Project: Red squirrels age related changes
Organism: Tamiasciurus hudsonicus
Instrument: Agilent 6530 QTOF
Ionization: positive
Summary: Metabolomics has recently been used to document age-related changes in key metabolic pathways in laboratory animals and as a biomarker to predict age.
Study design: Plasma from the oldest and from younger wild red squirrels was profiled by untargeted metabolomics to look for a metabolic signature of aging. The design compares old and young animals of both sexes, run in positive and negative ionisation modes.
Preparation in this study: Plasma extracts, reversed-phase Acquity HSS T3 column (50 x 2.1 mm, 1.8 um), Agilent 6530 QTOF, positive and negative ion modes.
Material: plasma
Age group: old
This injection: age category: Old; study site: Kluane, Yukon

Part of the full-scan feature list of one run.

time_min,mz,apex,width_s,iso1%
21.56,633.411,2.9e3,5,-
21.56,655.398,9.4e3,3,43
21.56,299.202,8.0e3,4,24
21.56,562.380,6.7e3,7,26
21.56,253.216,3.3e3,5,-
21.56,126.984,3.0e3,7,-
21.57,293.210,1.2e4,4,22
21.58,375.252,5.9e3,4,27
21.58,313.235,4.9e3,4,-
21.58,635.423,4.4e3,5,49
21.59,327.253,2.9e3,7,-
21.60,347.222,5.4e3,6,25
21.60,593.398,4.3e3,4,44
21.60,433.328,4.2e3,3,26
21.61,455.314,7.4e3,3,33
21.61,395.276,3.8e3,5,-
21.61,347.228,4.9e3,3,27
21.62,535.289,1.3e4,4,30
21.62,351.250,6.7e3,15,28
21.62,530.337,2.7e3,4,48
21.63,579.422,8.1e3,4,41
21.63,301.217,7.8e3,7,-
21.65,343.227,1.3e4,5,25
21.65,253.633,8.1e3,5,20
21.66,343.224,1.4e4,4,24
21.66,287.238,8.9e3,5,21
21.66,462.296,7.8e3,4,41
21.66,253.630,7.7e3,4,-
21.66,304.239,4.4e3,4,-
21.66,496.310,3.4e3,4,-
21.66,126.982,3.4e3,15,-
21.66,503.334,8.6e3,4,34
21.66,341.211,6.9e3,6,28
21.66,639.458,3.0e3,4,50
21.67,269.227,6.0e3,4,-
21.67,387.256,5.0e3,4,31
21.67,289.178,4.5e3,3,-
21.69,325.217,6.5e3,3,-
21.69,285.222,4.3e3,6,-
21.69,255.229,3.8e3,4,21
